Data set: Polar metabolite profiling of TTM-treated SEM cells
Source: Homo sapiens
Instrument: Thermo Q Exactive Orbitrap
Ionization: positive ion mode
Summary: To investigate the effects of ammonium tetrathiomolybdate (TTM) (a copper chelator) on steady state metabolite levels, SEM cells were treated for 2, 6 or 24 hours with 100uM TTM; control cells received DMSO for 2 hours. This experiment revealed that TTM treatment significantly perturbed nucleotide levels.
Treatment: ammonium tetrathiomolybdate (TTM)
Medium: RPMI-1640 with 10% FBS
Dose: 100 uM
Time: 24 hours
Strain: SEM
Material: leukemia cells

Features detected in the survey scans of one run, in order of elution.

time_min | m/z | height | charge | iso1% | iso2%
13.30 | 319.162 | 8.4e4 | - | - | -
13.32 | 779.612 | 1.3e5 | - | - | -
13.36 | 779.430 | 1.1e5 | - | - | -
13.38 | 372.056 | 8.5e4 | - | - | -
13.40 | 289.140 | 5.8e5 | 1 | 15 | -
13.42 | 227.103 | 9.2e5 | - | - | -
13.42 | 312.229 | 8.1e4 | - | - | -
13.46 | 392.120 | 8.5e4 | - | - | -
13.48 | 714.813 | 2.3e5 | - | - | -
13.48 | 136.062 | 1.8e5 | - | - | -
13.48 | 219.098 | 1.4e5 | - | - | -
13.48 | 343.028 | 8.3e4 | - | - | -
13.54 | 361.039 | 2.3e5 | - | - | -
13.54 | 287.124 | 1.5e5 | - | - | -
13.56 | 257.114 | 3.6e5 | - | - | -
13.56 | 779.703 | 1.1e5 | - | - | -
13.56 | 206.093 | 9.3e4 | - | - | -
13.58 | 714.729 | 2.2e5 | - | - | -
13.58 | 136.062 | 1.6e5 | - | - | -
13.59 | 360.034 | 5.7e5 | - | - | -
13.59 | 304.067 | 3.8e5 | 1 | 11 | -
13.59 | 286.056 | 1.2e5 | - | - | -
13.59 | 212.056 | 1.1e5 | - | - | -
13.59 | 194.045 | 9.8e4 | - | - | -
13.61 | 366.042 | 1.9e5 | - | - | -
13.61 | 714.562 | 1.8e5 | 2 | 44 | -
13.61 | 380.131 | 1.8e5 | - | - | -
13.61 | 779.522 | 1.5e5 | - | - | -
13.61 | 276.072 | 1.2e5 | - | - | -
13.61 | 258.061 | 8.3e4 | - | - | -
13.61 | 665.131 | 8.3e4 | - | - | -
13.71 | 136.062 | 1.7e5 | - | - | -
13.71 | 373.161 | 1.4e5 | - | - | -
13.73 | 246.182 | 1.6e5 | - | - | -
13.87 | 176.092 | 3.1e5 | - | - | -
13.87 | 154.124 | 1.7e5 | - | - | -
13.87 | 317.062 | 1.6e5 | - | - | -
13.87 | 90.095 | 9.2e4 | - | - | -
13.89 | 130.087 | 7.8e5 | 1 | 7 | -
13.89 | 186.096 | 1.6e5 | - | - | -
13.89 | 269.100 | 1.0e5 | - | - | -
13.89 | 129.103 | 9.0e4 | - | - | -
13.91 | 84.081 | 9.0e4 | - | - | -
13.95 | 236.103 | 1.0e5 | - | - | -
14.01 | 203.103 | 1.0e5 | - | - | -
14.09 | 163.076 | 1.0e5 | - | - | -
14.13 | 275.124 | 3.4e5 | - | - | -
14.19 | 189.088 | 1.6e5 | - | - | -
14.19 | 128.071 | 9.4e4 | - | - | -
14.29 | 178.123 | 1.3e5 | - | - | -
14.29 | 381.078 | 9.7e4 | - | - | -
14.29 | 153.091 | 9.0e4 | - | - | -
14.31 | 175.111 | 3.1e5 | - | - | -
14.31 | 79.021 | 9.4e4 | - | - | -
14.35 | 213.088 | 9.4e4 | - | - | -
14.35 | 74.060 | 8.3e4 | - | - | -
14.38 | 175.113 | 4.1e5 | - | - | -
14.38 | 243.098 | 2.7e5 | - | - | -
14.38 | 253.097 | 1.5e5 | - | - | -
14.38 | 175.108 | 1.4e5 | - | - | -
14.38 | 420.320 | 9.8e4 | - | - | -
14.38 | 175.132 | 9.2e4 | - | - | -
14.40 | 197.101 | 5.6e5 | - | - | -
14.40 | 130.098 | 5.1e5 | - | - | -
14.40 | 304.030 | 2.6e5 | - | - | -
14.40 | 714.811 | 1.5e5 | - | - | -
14.40 | 278.248 | 8.6e4 | - | - | -
14.42 | 305.135 | 2.8e5 | - | - | -
14.42 | 326.012 | 1.4e5 | - | - | -
14.42 | 205.087 | 1.0e5 | - | - | -
14.42 | 187.132 | 8.6e4 | - | - | -
14.44 | 116.071 | 4.4e5 | - | - | -
14.44 | 184.130 | 2.9e5 | - | - | -
14.44 | 138.106 | 2.3e5 | - | - | -
14.44 | 207.110 | 2.1e5 | - | - | -
14.44 | 219.083 | 2.1e5 | - | - | -
14.44 | 70.065 | 1.9e5 | - | - | -
14.44 | 167.104 | 1.4e5 | - | - | -
14.44 | 207.125 | 1.2e5 | - | - | -
14.44 | 122.085 | 1.2e5 | - | - | -
14.44 | 157.109 | 1.1e5 | - | - | -
14.44 | 272.145 | 1.0e5 | - | - | -
14.50 | 70.065 | 1.4e5 | - | - | -
14.52 | 158.093 | 7.6e5 | - | - | -
14.52 | 127.098 | 1.1e5 | - | - | -
14.52 | 252.138 | 1.0e5 | - | - | -
14.56 | 202.181 | 5.9e5 | - | - | -
14.60 | 313.144 | 1.5e5 | - | - | -
14.60 | 125.108 | 8.2e4 | - | - | -
14.66 | 395.996 | 1.7e5 | - | - | -
14.66 | 185.119 | 9.9e4 | - | - | -
14.68 | 112.087 | 1.4e5 | - | - | -
14.74 | 183.077 | 1.5e5 | - | - | -
14.94 | 189.135 | 2.0e5 | - | - | -
14.96 | 311.270 | 8.0e4 | - | - | -
15.29 | 205.082 | 1.2e5 | - | - | -
15.33 | 341.219 | 1.1e5 | - | - | -
15.33 | 162.009 | 1.1e5 | - | - | -
15.37 | 179.036 | 8.3e4 | - | - | -
15.41 | 113.067 | 8.9e4 | - | - | -
15.61 | 113.067 | 1.0e5 | - | - | -
15.67 | 113.075 | 8.0e4 | - | - | -
15.77 | 113.075 | 9.7e4 | - | - | -
15.87 | 114.068 | 1.1e5 | - | - | -
15.87 | 464.375 | 9.0e4 | - | - | -
15.89 | 96.045 | 1.3e5 | - | - | -
15.89 | 448.365 | 1.3e5 | - | - | -
15.89 | 365.208 | 7.9e4 | - | - | -
15.91 | 156.139 | 1.9e5 | - | - | -
15.91 | 190.050 | 1.3e5 | - | - | -
15.91 | 254.176 | 1.2e5 | - | - | -
15.91 | 252.160 | 8.8e4 | - | - | -
15.93 | 236.165 | 8.6e4 | - | - | -
15.95 | 252.145 | 8.5e4 | - | - | -
15.97 | 139.051 | 1.4e5 | - | - | -
16.03 | 193.134 | 2.6e5 | - | - | -
16.03 | 241.155 | 1.7e5 | - | - | -
16.03 | 100.076 | 1.3e5 | - | - | -
16.03 | 222.113 | 8.5e4 | - | - | -
16.05 | 199.170 | 2.0e5 | - | - | -
16.05 | 304.249 | 1.6e5 | - | - | -
16.05 | 277.201 | 1.1e5 | - | - | -
16.05 | 193.144 | 9.6e4 | - | - | -
16.07 | 313.177 | 9.9e4 | - | - | -
16.09 | 146.981 | 4.3e5 | - | - | -
16.09 | 240.143 | 9.8e4 | - | - | -
16.09 | 383.219 | 9.7e4 | - | - | -
16.09 | 150.027 | 9.4e4 | - | - | -
16.11 | 244.191 | 1.8e5 | - | - | -
16.11 | 198.150 | 1.5e5 | - | - | -
16.11 | 391.962 | 1.2e5 | - | - | -
16.13 | 155.107 | 2.0e5 | - | - | -
16.19 | 170.118 | 2.0e5 | - | - | -
16.19 | 198.113 | 1.4e5 | - | - | -
16.19 | 156.102 | 8.8e4 | - | - | -
16.19 | 217.192 | 8.7e4 | - | - | -
16.21 | 109.102 | 1.9e5 | - | - | -
16.21 | 214.099 | 1.1e5 | - | - | -
16.21 | 132.102 | 9.3e4 | - | - | -
16.26 | 273.254 | 1.0e5 | - | - | -
16.26 | 400.245 | 9.4e4 | - | - | -
16.28 | 239.140 | 7.1e5 | - | - | -
16.28 | 279.160 | 2.5e5 | - | - | -
16.28 | 428.277 | 2.5e5 | - | - | -
16.28 | 436.343 | 2.3e5 | 1 | 32 | -
16.28 | 396.917 | 1.2e5 | - | - | -
16.28 | 169.134 | 1.1e5 | - | - | -
16.28 | 229.200 | 1.0e5 | - | - | -
16.28 | 180.102 | 8.0e4 | - | - | -
16.28 | 212.085 | 8.0e4 | - | - | -
16.30 | 284.197 | 4.9e5 | 1 | 18 | -
16.30 | 168.139 | 4.1e5 | - | - | -
16.30 | 327.009 | 3.8e5 | - | - | -
16.30 | 218.187 | 1.5e5 | - | - | -
16.30 | 173.118 | 1.0e5 | - | - | -
16.32 | 329.006 | 3.6e5 | 1 | 13 | -
16.32 | 143.082 | 1.5e5 | - | - | -
16.32 | 180.045 | 1.4e5 | - | - | -
16.32 | 212.128 | 1.1e5 | - | - | -
16.32 | 154.087 | 8.9e4 | - | - | -
16.36 | 173.137 | 1.0e5 | - | - | -
16.40 | 382.878 | 1.2e5 | - | - | -
16.42 | 123.081 | 1.1e5 | - | - | -
16.42 | 163.133 | 9.4e4 | - | - | -
16.54 | 400.889 | 1.5e5 | 1 | 26 | -
16.60 | 147.077 | 2.8e5 | - | - | -
16.60 | 201.088 | 1.5e5 | - | - | -
16.60 | 177.088 | 1.3e5 | - | - | -
16.60 | 129.066 | 1.0e5 | - | - | -
16.60 | 159.077 | 9.5e4 | - | - | -
16.60 | 168.069 | 8.0e4 | - | - | -
17.04 | 335.946 | 8.8e4 | - | - | -
17.08 | 117.114 | 1.3e5 | - | - | -
17.08 | 117.139 | 1.0e5 | - | - | -
17.12 | 311.946 | 1.3e5 | - | - | -
17.18 | 147.077 | 3.1e5 | - | - | -
17.18 | 346.983 | 1.0e5 | - | - | -
17.38 | 185.093 | 3.4e5 | - | - | -
17.38 | 117.066 | 1.5e5 | - | - | -
17.38 | 177.088 | 1.4e5 | - | - | -
17.42 | 250.052 | 1.6e5 | - | - | -
17.42 | 274.995 | 1.1e5 | - | - | -
17.54 | 440.945 | 2.0e5 | - | - | -
17.54 | 219.098 | 1.4e5 | - | - | -
17.58 | 261.122 | 1.1e5 | - | - | -
17.62 | 143.040 | 3.6e5 | - | - | -
17.72 | 375.938 | 2.1e5 | - | - | -
17.72 | 256.984 | 9.4e4 | - | - | -
17.74 | 119.040 | 8.5e4 | - | - | -
17.76 | 304.900 | 9.1e4 | - | - | -
17.84 | 351.938 | 2.6e5 | - | - | -
17.86 | 297.961 | 1.3e5 | - | - | -
17.86 | 193.095 | 1.1e5 | - | - | -
17.86 | 198.002 | 1.0e5 | - | - | -
17.94 | 218.937 | 9.1e4 | - | - | -
17.98 | 278.904 | 1.2e5 | - | - | -
17.98 | 322.911 | 1.0e5 | - | - | -
18.00 | 452.882 | 2.6e5 | - | - | -
18.00 | 378.902 | 1.5e5 | - | - | -
18.00 | 393.949 | 1.1e5 | - | - | -
18.00 | 140.959 | 1.1e5 | - | - | -
18.00 | 273.961 | 8.2e4 | - | - | -
18.06 | 374.904 | 3.4e5 | 1 | 17 | -
18.06 | 197.018 | 1.3e5 | - | - | -
18.08 | 161.051 | 1.8e5 | - | - | -
18.08 | 438.843 | 1.8e5 | 1 | 23 | -
18.08 | 300.886 | 1.0e5 | - | - | -
18.10 | 105.066 | 1.3e5 | - | - | -
18.10 | 75.056 | 1.3e5 | - | - | -
18.10 | 422.867 | 1.1e5 | - | - | -
18.10 | 378.876 | 8.6e4 | - | - | -
18.12 | 296.927 | 1.7e5 | - | - | -
18.12 | 202.922 | 1.5e5 | - | - | -
18.12 | 202.934 | 1.2e5 | - | - | -
18.14 | 250.892 | 2.4e5 | - | - | -
18.14 | 400.858 | 8.9e4 | - | - | -
18.14 | 184.920 | 8.3e4 | - | - | -
18.16 | 290.885 | 2.5e5 | - | - | -
18.16 | 356.857 | 1.6e5 | - | - | -
18.16 | 396.849 | 1.3e5 | - | - | -
18.16 | 268.894 | 9.7e4 | - | - | -
18.16 | 308.887 | 9.6e4 | - | - | -
18.16 | 362.899 | 8.7e4 | - | - | -
18.16 | 462.821 | 8.6e4 | - | - | -
18.18 | 202.069 | 1.1e5 | - | - | -
18.18 | 218.949 | 1.0e5 | - | - | -
18.28 | 129.139 | 4.1e5 | - | - | -
18.28 | 179.036 | 2.0e5 | - | - | -
18.33 | 128.945 | 1.9e5 | - | - | -
18.33 | 149.060 | 1.3e5 | - | - | -
18.33 | 939.752 | 1.1e5 | - | - | -
18.35 | 941.720 | 8.3e4 | - | - | -
18.37 | 217.105 | 6.0e5 | - | - | -
18.37 | 413.023 | 1.1e5 | - | - | -
18.39 | 128.945 | 6.0e5 | - | - | -
18.39 | 128.943 | 4.2e5 | - | - | -
18.39 | 128.963 | 4.2e5 | - | - | -
18.39 | 74.098 | 1.4e5 | - | - | -
18.39 | 689.775 | 1.1e5 | - | - | -
18.41 | 135.102 | 2.7e5 | - | - | -
18.41 | 252.026 | 2.2e5 | - | - | -
18.41 | 136.022 | 1.8e5 | - | - | -
18.41 | 440.944 | 1.4e5 | - | - | -
18.43 | 378.880 | 1.4e5 | - | - | -
18.45 | 128.962 | 7.7e5 | - | - | -
18.45 | 104.009 | 4.8e5 | - | - | -
18.45 | 464.858 | 4.6e5 | - | - | -
18.45 | 549.870 | 3.3e5 | - | - | -
18.45 | 292.877 | 2.1e5 | - | - | -
18.47 | 234.928 | 6.4e5 | - | - | -
18.47 | 886.768 | 4.5e5 | - | - | -
18.47 | 855.768 | 4.3e5 | - | - | -
18.47 | 316.921 | 4.3e5 | - | - | -
18.47 | 106.972 | 3.6e5 | - | - | -
18.47 | 842.804 | 3.1e5 | - | - | -
18.47 | 250.949 | 2.9e5 | - | - | -
18.47 | 320.905 | 2.8e5 | - | - | -
18.47 | 261.131 | 2.6e5 | - | - | -
18.47 | 593.332 | 2.4e5 | - | - | -
18.47 | 510.853 | 2.1e5 | - | - | -
18.47 | 700.769 | 2.0e5 | - | - | -
18.47 | 657.305 | 1.7e5 | - | - | -
18.47 | 919.743 | 1.7e5 | - | - | -
18.47 | 77.642 | 1.6e5 | - | - | -
18.47 | 604.323 | 1.4e5 | - | - | -
18.47 | 70.316 | 1.3e5 | - | - | -
18.49 | 234.906 | 8.1e5 | - | - | -
18.49 | 864.786 | 8.0e5 | - | - | -
18.49 | 833.787 | 7.4e5 | - | - | -
18.49 | 643.840 | 7.2e5 | - | - | -
18.49 | 778.831 | 6.0e5 | - | - | -
18.49 | 358.919 | 5.1e5 | - | - | -
18.49 | 166.975 | 3.1e5 | - | - | -
18.49 | 721.779 | 2.5e5 | - | - | -
18.49 | 697.323 | 2.4e5 | - | - | -
18.49 | 876.280 | 2.2e5 | - | - | -
18.49 | 259.152 | 2.0e5 | - | - | -
18.49 | 781.306 | 1.8e5 | - | - | -
18.49 | 77.643 | 1.8e5 | - | - | -
18.49 | 862.813 | 1.7e5 | - | - | -
18.51 | 727.822 | 7.5e5 | - | - | -
18.51 | 853.796 | 6.1e5 | - | - | -
18.51 | 895.787 | 5.5e5 | - | - | -
18.51 | 709.785 | 5.5e5 | - | - | -
18.51 | 531.834 | 5.2e5 | 1 | 50 | -
18.51 | 824.768 | 5.0e5 | - | - | -
18.51 | 939.751 | 3.9e5 | - | - | -
18.51 | 625.804 | 3.8e5 | - | - | -
18.51 | 877.750 | 3.8e5 | - | - | -
18.51 | 835.759 | 3.5e5 | - | - | -
18.51 | 593.808 | 3.4e5 | - | - | -
18.51 | 948.768 | 3.3e5 | - | - | -
18.51 | 422.886 | 3.1e5 | - | - | -
18.51 | 959.759 | 3.1e5 | - | - | -
18.51 | 157.084 | 2.9e5 | - | - | -
18.51 | 750.305 | 2.7e5 | - | - | -
18.51 | 162.009 | 2.5e5 | - | - | -
18.51 | 773.758 | 2.4e5 | - | - | -
18.51 | 889.748 | 2.4e5 | - | - | -
18.51 | 209.973 | 1.9e5 | - | - | -
18.51 | 970.748 | 1.7e5 | - | - | -
18.51 | 514.835 | 1.6e5 | - | - | -
18.53 | 791.795 | 9.3e5 | 1 | 22 | -
18.53 | 610.866 | 9.2e5 | - | - | -
18.53 | 813.778 | 9.2e5 | - | - | -
18.53 | 634.821 | 9.2e5 | - | - | -
18.53 | 780.804 | 8.4e5 | - | - | -
18.53 | 645.812 | 7.8e5 | - | - | -
18.53 | 875.778 | 7.0e5 | - | - | -
18.53 | 687.803 | 7.0e5 | - | - | -
18.53 | 740.786 | 6.5e5 | - | - | -
18.53 | 612.839 | 6.3e5 | - | - | -
18.53 | 729.795 | 6.1e5 | - | - | -
18.53 | 488.843 | 6.1e5 | - | - | -
18.53 | 499.829 | 5.6e5 | - | - | -
18.53 | 954.687 | 5.4e5 | - | - | -
18.53 | 466.843 | 5.4e5 | - | - | -
18.53 | 932.706 | 5.2e5 | - | - | -
18.53 | 435.856 | 5.0e5 | - | - | -
18.53 | 554.815 | 4.9e5 | - | - | -
18.53 | 990.761 | 4.9e5 | - | - | -
18.53 | 72.081 | 4.3e5 | - | - | -
18.53 | 425.288 | 3.3e5 | - | - | -
18.53 | 466.857 | 3.2e5 | - | - | -
18.53 | 477.847 | 3.2e5 | - | - | -
18.53 | 274.891 | 3.1e5 | - | - | -
18.53 | 572.853 | 3.1e5 | - | - | -
18.53 | 236.934 | 2.8e5 | - | - | -
18.53 | 770.314 | 2.7e5 | - | - | -
18.53 | 815.750 | 2.6e5 | - | - | -
18.53 | 823.297 | 2.6e5 | 2 | 112 | -
18.53 | 711.758 | 2.5e5 | - | - | -
18.53 | 559.857 | 2.3e5 | - | - | -
18.53 | 700.799 | 2.2e5 | - | - | -
18.53 | 686.332 | 2.1e5 | - | - | -
18.53 | 316.907 | 2.0e5 | - | - | -
18.53 | 72.757 | 2.0e5 | - | - | -
18.53 | 73.197 | 1.6e5 | - | - | -
18.53 | 102.974 | 1.5e5 | - | - | -
18.53 | 70.315 | 1.0e5 | - | - | -
18.53 | 79.646 | 1.0e5 | - | - | -
18.55 | 811.804 | 7.5e5 | - | - | -
18.55 | 594.805 | 5.6e5 | - | - | -
18.55 | 950.741 | 5.0e5 | - | - | -
18.55 | 897.759 | 3.6e5 | - | - | -
18.55 | 572.806 | 3.3e5 | - | - | -
18.55 | 666.323 | 3.3e5 | - | - | -
18.55 | 213.147 | 2.8e5 | - | - | -
18.55 | 708.314 | 2.5e5 | - | - | -
18.55 | 173.079 | 2.5e5 | - | - | -
18.55 | 528.856 | 2.3e5 | - | - | -
18.55 | 761.296 | 2.1e5 | 2 | 111 | -
18.55 | 104.993 | 1.9e5 | - | - | -
18.55 | 866.726 | 1.8e5 | - | - | -
18.55 | 299.183 | 1.8e5 | - | - | -
18.55 | 70.754 | 1.8e5 | - | - | -
18.55 | 448.865 | 1.5e5 | - | - | -
18.55 | 79.647 | 9.9e4 | - | - | -
18.56 | 968.778 | 8.1e5 | - | - | -
18.56 | 771.786 | 5.7e5 | - | - | -
18.56 | 82.027 | 4.5e5 | - | - | -
18.56 | 937.778 | 3.8e5 | - | - | -
18.56 | 105.043 | 3.1e5 | - | - | -
18.56 | 762.767 | 3.0e5 | - | - | -
18.56 | 834.288 | 2.9e5 | - | - | -
18.56 | 169.980 | 2.8e5 | - | - | -
18.56 | 792.297 | 2.4e5 | 2 | 84 | -
18.56 | 497.857 | 2.1e5 | - | - | -
18.58 | 398.886 | 9.1e5 | - | - | -
18.58 | 685.831 | 9.0e5 | - | - | -
18.58 | 769.813 | 8.7e5 | - | - | -
18.58 | 888.743 | 5.9e5 | - | - | -
18.58 | 848.723 | 5.8e5 | - | - | -
18.58 | 615.815 | 5.1e5 | 1 | 56 | -
18.58 | 793.768 | 4.7e5 | - | - | -
18.58 | 571.852 | 4.2e5 | - | - | -
18.58 | 408.871 | 4.2e5 | - | - | -
18.58 | 317.916 | 3.4e5 | - | - | -
18.58 | 678.785 | 3.4e5 | - | - | -
18.58 | 625.788 | 3.3e5 | - | - | -
18.58 | 758.821 | 3.1e5 | - | - | -
18.58 | 315.937 | 2.9e5 | - | - | -
18.58 | 342.898 | 2.8e5 | - | - | -
18.58 | 248.932 | 2.7e5 | - | - | -
18.58 | 249.966 | 2.7e5 | - | - | -
18.58 | 572.823 | 2.6e5 | - | - | -
18.58 | 356.914 | 2.5e5 | - | - | -
18.58 | 655.332 | 2.1e5 | - | - | -
18.58 | 946.796 | 1.8e5 | - | - | -
18.58 | 340.855 | 1.8e5 | - | - | -
18.58 | 75.201 | 1.8e5 | - | - | -
18.58 | 865.288 | 1.7e5 | - | - | -
18.58 | 298.923 | 1.7e5 | - | - | -
18.58 | 73.196 | 1.4e5 | - | - | -
18.60 | 866.761 | 8.9e5 | - | - | -
18.60 | 623.830 | 8.8e5 | - | - | -
18.60 | 541.821 | 8.1e5 | - | - | -
18.60 | 603.822 | 7.2e5 | - | - | -
18.60 | 583.812 | 7.1e5 | - | - | -
18.60 | 519.840 | 7.0e5 | - | - | -
